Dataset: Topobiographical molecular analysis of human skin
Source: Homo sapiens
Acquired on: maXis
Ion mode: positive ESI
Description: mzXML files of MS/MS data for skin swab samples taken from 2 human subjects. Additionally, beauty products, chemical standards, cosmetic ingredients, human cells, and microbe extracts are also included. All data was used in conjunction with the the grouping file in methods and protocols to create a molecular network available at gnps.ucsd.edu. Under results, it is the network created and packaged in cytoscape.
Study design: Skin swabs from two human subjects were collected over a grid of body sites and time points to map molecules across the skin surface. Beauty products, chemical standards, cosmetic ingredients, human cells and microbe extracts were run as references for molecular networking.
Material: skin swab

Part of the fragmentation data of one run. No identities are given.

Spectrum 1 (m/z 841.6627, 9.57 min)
                  mass    RelativeIntensity %
---------------------------------------------
              115.1117                     15
              117.0913                     12
              158.1266                      4
              173.1534                     18
              175.1347                      7
              214.1528                      4
              231.1947                      9
              233.1739                      7
              270.2177                      5
              289.2393                     13
              291.2163                      5
              301.2144                      5
              371.2475                      4
              386.3041                      4
              391.2748                      4
              423.3319                      4
              424.3388                      4
              429.2880                      4
              505.3383                      4
              507.1249                      4
              640.4348                      4
              698.6245                      4
              698.9890                      7
              712.5399                      4
              830.6360                      4
              832.9296                      4
              837.5240                      4
              838.6335                    100
              838.9708                      4
              839.1384                     98
              839.6400                     65
              840.1392                     43

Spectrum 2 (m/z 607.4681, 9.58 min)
                  mass    RelativeIntensity %
---------------------------------------------
              115.1097                     19
              173.1523                     10
              233.1742                     14
              272.1962                      9
              301.2156                     13
              327.7644                     12
              367.9391                     10
              562.4229                     10
              598.4576                     10
              598.7938                     15
              599.1241                     13
              599.7701                     34
              600.1014                     18
              600.4405                     35
              600.7811                     10
              601.1157                     13
              601.7280                     10
              601.7657                     23
              604.1311                     24
              604.4672                     17
              604.7979                     14
              605.1236                     10
              605.3564                     14
              605.4483                    100
              605.7801                     64

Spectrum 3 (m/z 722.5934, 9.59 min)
                  mass    RelativeIntensity %
---------------------------------------------
              173.1517                    100
              174.1615                     43
              175.1318                     56
              175.1626                     39
              216.1649                     46
              269.7219                     52
              291.2178                     41
              298.7351                     44
              310.3120                     41
              322.9053                     41
              337.1076                     70
              357.3572                     41
              407.3320                     44
              505.3668                     46
              579.3621                     39
              621.3986                     41
              704.6013                     39
              705.4933                     50
              706.4930                     59
              714.0405                     43
              714.5388                     52
              715.1923                     41
              719.0663                     46
              719.5308                     72
              719.5782                     56
              719.6528                     46
              719.8635                     74
              720.2066                     76
              720.4996                     44
              720.5513                     65
              720.6786                     50

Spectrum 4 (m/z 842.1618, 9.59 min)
                  mass    RelativeIntensity %
---------------------------------------------
              115.1109                     15
              116.1150                      4
              117.0909                     10
              126.0673                      3
              159.1388                      3
              173.1538                     18
              174.1541                      7
              175.1314                      7
              185.1337                      3
              231.1950                      7
              232.1959                      4
              233.1738                      4
              289.2330                      5
              311.2190                      6
              337.1019                      4
              365.1324                      3
              387.2664                      3
              485.3450                      4
              543.3846                      4
              795.5323                      4
              830.1093                      3
              830.6219                      5
              838.6351                     72
              838.7284                      4
              838.9633                      3
              839.1357                    100
              839.5152                      3
              839.6400                     77
              839.8296                      4
              840.1383                     30
              840.6364                      8

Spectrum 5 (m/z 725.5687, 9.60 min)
                  mass    RelativeIntensity %
---------------------------------------------
              115.1100                      7
              157.0982                      7
              159.1382                      7
              175.1322                     10
              218.0809                      6
              231.1996                      8
              233.1748                      7
              251.1817                      6
              261.2021                      6
              269.7178                      6
              289.2416                      7
              298.7419                      7
              308.9092                      6
              310.3155                      6
              311.2198                      9
              337.1047                      7
              365.1375                     10
              386.7730                      6
              429.2798                      9
              554.6861                      6
              561.0630                      6
              705.4863                      6
              714.0383                      6
              717.6489                      6
              717.8459                      7
              721.3071                      6
              722.2045                      6
              722.5537                     80
              722.7603                      6
              722.9674                     13
              723.0526                    100
              723.5534                     28
              724.0547                     26

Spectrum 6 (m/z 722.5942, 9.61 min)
                  mass    RelativeIntensity %
---------------------------------------------
              115.1126                     95
              117.0924                    100
              160.1407                     25
              173.1548                     83
              175.1313                     53
              231.1952                     45
              232.1957                     52
              233.1715                     42
              255.0918                     27
              299.2445                     27
              330.7339                     26
              336.8506                     26
              371.2444                     34
              428.3171                     26
              555.8536                     32
              579.3508                     32
              705.4940                     54
              714.0392                     50
              715.0403                     26
              719.2935                     25
              719.8785                     38
              720.2303                     42
              720.5603                     25

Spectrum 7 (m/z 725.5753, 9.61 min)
                  mass    RelativeIntensity %
---------------------------------------------
               99.0836                      6
              115.1134                     15
              117.0921                     10
              173.1549                     14
              231.1988                     10
              279.1806                      5
              284.8028                      5
              289.2365                      8
              291.2079                      6
              295.1452                      5
              298.7424                      6
              299.2340                      5
              338.1034                      5
              429.3011                      5
              445.3179                      5
              453.2167                      6
              475.0944                      5
              546.3790                      5
              638.7613                      5
              659.5068                      5
              705.4913                      8
              706.5127                      6
              714.0456                      8
              714.5428                      6
              715.0551                      7
              717.1868                      7
              719.9368                      5
              720.5077                      6
              722.0121                      5
              722.3094                      6
              722.5518                     79
              722.9485                      5
              723.0562                    100
              723.5583                     56
              724.0583                     24

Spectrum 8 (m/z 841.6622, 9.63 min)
                  mass    RelativeIntensity %
---------------------------------------------
              115.1105                      5
              117.0902                      7
              173.1532                      7
              175.1331                      4
              231.1945                      8
              232.1942                      3
              233.1739                      4
              429.2914                      2
              830.6218                      2
              838.6365                     82
              839.1391                    100
              839.6404                     50
              840.1387                     20

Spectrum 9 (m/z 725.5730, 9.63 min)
                  mass    RelativeIntensity %
---------------------------------------------
              115.1114                      4
              117.0920                      9
              119.0858                      3
              173.1535                     11
              175.1336                      4
              189.1490                      3
              231.1944                      3
              232.1991                      3
              233.1685                      3
              243.9374                      2
              289.2364                      2
              291.2185                      3
              327.7611                      4
              356.7904                      2
              365.7880                      2
              371.2377                      2
              445.3053                      3
              705.5047                      3
              706.4913                      2
              714.0400                      4
              714.5405                      4
              717.0238                      2
              721.5306                      5
              722.5513                    100
              722.9804                      3
              723.0536                     66
              723.5570                     41
              724.0543                     14

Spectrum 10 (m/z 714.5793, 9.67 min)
                  mass    RelativeIntensity %
---------------------------------------------
              115.1116                     39
              117.0886                     19
              173.1537                    100
              175.1330                     19
              213.1125                     13
              231.1948                     40
              233.1756                     52
              241.2061                     14
              261.2102                     14
              269.7248                     17
              270.2202                     27
              270.7202                     16
              272.1953                     25
              291.2136                     13
              298.7302                     13
              299.2363                     15
              299.7377                     14
              307.7468                     12
              327.7660                     16
              328.2578                     14
              356.7806                     17
              359.2654                     13
              385.8021                     14
              405.3262                     17
              444.3383                     14
              444.8409                     16
              481.3744                     13
              481.8665                     21
              511.8907                     14
              533.8706                     14
              541.4170                     15
              561.4156                     15
              599.4429                     16
              708.8140                     14
              711.5320                     13
              712.1844                     14

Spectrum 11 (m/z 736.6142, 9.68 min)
                  mass    RelativeIntensity %
---------------------------------------------
              115.1149                     21
              117.0892                     45
              131.0740                     18
              173.1513                     51
              174.1511                     25
              175.1258                     22
              233.1737                     23
              251.1629                     21
              269.7277                     20
              271.1270                     18
              281.2470                     19
              338.7723                     22
              365.1324                     24
              395.8342                     20
              414.8702                     21
              525.3468                     23
              699.4789                     22
              728.0554                     20
              729.0491                     20
              732.8978                     22
              733.0203                     85
              733.5151                    100
              733.9722                     20
              734.0264                     64
              734.5123                     36
              734.7085                     27

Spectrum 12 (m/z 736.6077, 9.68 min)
                  mass    RelativeIntensity %
---------------------------------------------
               99.0815                     14
              115.1100                     17
              117.0908                     13
              174.1414                     12
              269.7178                     14
              289.2450                     12
              298.7351                     13
              313.1870                     13
              329.2453                     13
              356.7749                     12
              396.9107                     13
              442.2950                     12
              726.6567                     12
              728.5593                     27
              732.4186                     12
              732.8438                     13
              733.0088                     80
              733.5181                    100
              733.8613                     13
              734.0172                     74
              734.2999                     19
              734.5220                     37
              735.0197                     13

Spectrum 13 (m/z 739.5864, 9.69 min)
                  mass    RelativeIntensity %
---------------------------------------------
              115.0771                      5
              118.0987                      6
              157.1231                      6
              170.0536                      6
              171.1339                      6
              199.1674                      5
              251.1975                      7
              291.2302                      5
              330.2309                      5
              337.1142                      9
              340.1018                      5
              444.8408                      6
              524.8227                      6
              538.7324                      5
              568.8081                      6
              573.3882                      7
              584.3950                      6
              602.4059                      5
              698.4982                      6
              714.0288                     10
              715.0415                      6
              729.0687                      8
              736.0002                      7
              736.2007                      7
              736.2977                      6
              736.4056                      9
              736.4905                     17
              736.5663                    100
              736.8697                      6
              736.9843                      6
              737.0686                     87
              737.1930                      6
              737.5009                      6
              737.5667                     53
              738.0714                     19

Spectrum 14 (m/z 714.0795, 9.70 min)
                  mass    RelativeIntensity %
---------------------------------------------
              115.1103                     36
              117.0898                     30
              173.1527                    100
              174.1575                     18
              175.1329                     17
              214.1538                      7
              231.1943                     38
              232.1959                     12
              233.1711                     25
              243.1785                      7
              269.7182                     18
              270.2192                     14
              270.7181                      8
              289.2369                     11
              291.2158                      9
              298.7406                     35
              299.2423                     18
              301.2180                      6
              327.7612                     18
              328.2613                      7
              328.7673                      7
              330.2389                     15
              347.2794                     17
              356.7803                     20
              357.2811                     12
              357.7761                      7
              359.7592                      9
              364.3062                      6
              365.7809                     12
              367.2776                      9
              385.8036                     10
              394.8057                     11
              414.8251                      7
              424.3223                      6
              475.3538                      8
              710.5103                      7

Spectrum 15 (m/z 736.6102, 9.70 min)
                  mass    RelativeIntensity %
---------------------------------------------
              115.1106                     49
              116.1193                     14
              117.0900                     18
              173.1524                     44
              174.1573                     20
              279.9714                     15
              289.2350                     18
              387.2738                     12
              399.8593                     12
              467.3255                     16
              518.2892                     12
              543.8855                     12
              564.3646                     15
              626.9968                     16
              698.9791                     13
              725.5109                     13
              725.9979                     12
              728.0493                     12
              729.0706                     19
              732.0261                     14
              733.0155                     98
              733.0791                     15
              733.4577                     14
              733.5193                    100
              734.0125                     60
              734.3171                     14
              734.5272                     36
              734.6481                     12
              735.0092                     18

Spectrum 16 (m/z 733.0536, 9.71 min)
                  mass    RelativeIntensity %
---------------------------------------------
              115.1095                     28
              117.0890                     22
              173.1528                     24
              175.9477                     12
              217.9283                     11
              231.2028                     11
              233.1782                     20
              291.2149                     14
              307.8201                     12
              358.7493                     11
              432.9787                     16
              577.3801                     12
              594.4348                     13
              637.3827                     17
              649.0167                     13
              724.9858                     12
              728.5109                     20
              729.0107                    100
              729.5131                     41
              729.8546                     14
              730.0143                     28
              730.5159                     17

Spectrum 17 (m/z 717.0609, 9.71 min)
                  mass    RelativeIntensity %
---------------------------------------------
              115.1113                     30
              117.0900                     14
              159.1392                      6
              173.1531                     63
              174.1581                      8
              175.1335                     12
              214.1528                      6
              231.1955                     37
              233.1745                     17
              234.1739                      6
              241.1986                      6
              243.1774                     12
              249.2103                      7
              269.7184                     19
              270.2220                      6
              272.1993                      9
              272.6991                      6
              289.2345                     17
              291.2186                     15
              298.7366                      6
              299.2398                      6
              307.2512                      7
              327.7614                     23
              328.2597                      8
              330.2417                      7
              347.2758                      7
              348.2774                      7
              349.2604                      7
              356.7802                      7
              385.8046                      8
              414.8272                      6
              425.3152                      6
              714.0383                    100
              714.5407                     66
              715.0385                     35
              715.5416                     18

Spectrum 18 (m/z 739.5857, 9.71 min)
                  mass    RelativeIntensity %
---------------------------------------------
              115.1103                     13
              139.0749                      5
              159.1407                      4
              173.1519                     11
              231.1929                      8
              233.1703                      6
              312.7510                      4
              365.1377                      5
              445.3485                      5
              515.8660                      5
              531.8696                      5
              604.0419                      4
              679.4800                      5
              690.2001                      5
              714.0406                      5
              728.0434                      7
              728.5361                     10
              728.5690                      9
              735.4979                      8
              735.9936                     16
              736.1019                      4
              736.2048                      4
              736.3897                      4
              736.4897                     13
              736.5685                     97
              736.8807                      4
              736.9915                      4
              737.0714                    100
              737.2316                      4
              737.4513                      6
              737.5754                     74
              738.0700                     15

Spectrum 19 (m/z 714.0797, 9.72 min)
                  mass    RelativeIntensity %
---------------------------------------------
              115.1113                     38
              117.0914                     14
              159.1378                      8
              173.1534                    100
              174.1572                     15
              175.1334                     13
              214.1561                      8
              231.1960                     47
              232.1958                      6
              233.1747                     27
              243.1762                      6
              269.7191                     29
              270.2202                     12
              272.1984                     11
              272.6953                      6
              289.2400                     25
              291.2162                      9
              298.7412                     39
              299.2403                     15
              301.2200                     10
              309.2347                      6
              327.7623                     32
              328.2643                      9
              330.2414                      7
              336.7722                      8
              337.1042                      6
              347.2827                     10
              356.7818                     16
              359.2600                      8
              366.2893                      7
              385.8006                     12
              386.3064                      6
              388.2749                      6
              405.3226                     15
              473.3631                      8
              480.3931                      6

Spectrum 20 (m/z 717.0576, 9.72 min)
                  mass    RelativeIntensity %
---------------------------------------------
              115.1110                     30
              117.0902                     14
              173.1525                     54
              174.1572                      7
              175.1325                      8
              176.1397                      5
              214.1547                      5
              231.1948                     21
              232.1973                      6
              233.1757                     14
              243.1762                      5
              250.1995                      5
              269.7169                     19
              270.2241                      7
              272.1971                      6
              289.2359                     11
              290.2384                      6
              291.2159                     13
              298.7413                     15
              299.2407                     10
              327.7619                     15
              328.2615                      6
              347.2766                      6
              356.7770                      6
              359.2609                      5
              385.8111                      5
              394.8104                      8
              405.3190                      5
              407.2957                      6
              414.8219                     12
              445.3212                      6
              446.3277                      5
              714.0403                     99
              714.5417                    100
              715.0398                     57
              715.5387                     18

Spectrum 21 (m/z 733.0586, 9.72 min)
                  mass    RelativeIntensity %
---------------------------------------------
               99.0816                     12
              115.1104                     18
              117.0947                     20
              173.1520                     21
              175.1361                     25
              232.1864                     13
              273.1245                     12
              282.2116                     12
              349.2596                     12
              521.4037                     14
              561.7891                     13
              591.4772                     13
              601.5089                     12
              729.0109                    100
              729.5123                     74
              730.0229                     30
              730.5567                     24
              730.9006                     18
              731.2415                     14
              731.5322                     21

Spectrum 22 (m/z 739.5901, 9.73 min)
                  mass    RelativeIntensity %
---------------------------------------------
              101.0984                      4
              115.1109                      7
              117.0908                      5
              118.0923                      4
              131.0832                      4
              173.1534                     15
              174.1583                      5
              175.1286                      6
              231.1938                      4
              232.2027                      5
              342.9165                      4
              414.8583                      4
              433.3018                      4
              467.2957                      4
              544.9435                      4
              573.7745                      4
              683.5986                      5
              698.5356                      5
              714.5160                      3
              715.0386                      6
              728.0486                      6
              735.4877                     12
              735.9956                     16
              736.5092                     20
              736.5686                    100
              736.7635                      3
              736.9961                     18
              737.0704                     79
              737.4932                     12
              737.5723                     60
              738.0718                     23

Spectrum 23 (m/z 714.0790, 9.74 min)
                  mass    RelativeIntensity %
---------------------------------------------
              115.1107                     44
              116.1151                      8
              117.0911                     23
              157.1217                      7
              159.1382                      9
              173.1541                    100
              174.1567                     29
              175.1340                     16
              214.1565                      7
              231.1954                     49
              232.1985                     11
              233.1751                     27
              269.7197                     31
              270.2229                     18
              272.1976                      8
              272.7025                      6
              289.2365                     25
              291.2166                     10
              298.7414                     20
              299.2428                     12
              299.7442                      6
              301.2186                     13
              301.7184                      7
              308.2458                     13
              327.7598                     22
              328.2646                      9
              330.2395                      7
              347.2787                      8
              356.7823                     17
              357.2811                     15
              359.2572                     10
              371.2396                      9
              385.8044                     10
              405.3174                      8
              414.8233                      7
              627.4717                      6

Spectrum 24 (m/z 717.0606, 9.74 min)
                  mass    RelativeIntensity %
---------------------------------------------
              115.1113                     33
              117.0910                     15
              173.1534                     69
              175.1321                     16
              212.1792                      5
              214.1535                      9
              231.1956                     30
              232.1982                      9
              233.1748                     19
              241.1972                      5
              243.1752                      7
              251.1853                      8
              269.7208                     20
              270.2202                      6
              272.1953                      8
              272.7021                      5
              289.2395                     13
              291.2183                     10
              298.7402                     24
              299.2433                      7
              299.7446                      7
              301.2203                     12
              309.2262                      6
              327.7625                     18
              347.2769                      9
              356.7806                      7
              357.2744                      5
              385.8004                     10
              386.2991                      7
              414.8214                      7
              602.4260                      5
              713.9634                      7
              714.0392                    100
              714.5402                     91
              715.0419                     65
              715.5449                     32

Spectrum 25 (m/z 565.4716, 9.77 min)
                  mass    RelativeIntensity %
---------------------------------------------
              115.1130                     55
              117.0944                     35
              158.9618                     48
              173.1541                    100
              212.1819                     29
              214.1536                     76
              231.1934                     41
              233.1767                     56
              243.1776                     99
              269.7168                     45
              298.7389                     49
              330.2389                     31
              330.7420                     44
              359.2578                     27
              359.9667                     27
              369.2655                     27
              388.2792                     28
              396.9109                     27
              414.8146                     34
              430.9109                     33
              559.4293                     92
              559.7585                     82
              560.0878                     47
              560.4266                     27
              561.0818                     65
              561.1906                     28
              561.4060                     69
              561.7513                     47
              562.0779                     36
              562.7231                     42
              563.0606                     63
              563.3683                     30

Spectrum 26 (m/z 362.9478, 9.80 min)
                  mass    RelativeIntensity %
---------------------------------------------
              105.0332                     95
              107.9644                     26
              158.9637                     27
              163.0755                    100
              164.0785                     47
              184.8931                     27
              184.9823                     30
              192.9388                     18
              197.9739                     36
              221.1125                     26
              226.9521                     58
              294.9366                     26
              299.0891                     26
              343.1562                     26
              361.2238                     27

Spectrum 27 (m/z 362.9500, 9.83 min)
                  mass    RelativeIntensity %
---------------------------------------------
              107.9680                     98
              129.9862                     35
              163.0445                     46
              163.0739                    100
              164.0798                     39
              192.9475                     35
              347.1819                     43
              361.2316                     41

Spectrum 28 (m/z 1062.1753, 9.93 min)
                  mass    RelativeIntensity %
---------------------------------------------
               98.0726                      6
              112.0883                     12
              141.1134                    100
              142.1166                     10
              214.9184                      5
              223.0978                      7
              285.8570                      5
              308.8884                      5
              410.8226                      5
              536.7134                      6
              574.7415                      6
              593.2673                      5
              691.5328                      6
              887.6503                      6
              945.1380                      6
              985.9587                      5
             1039.9413                      6
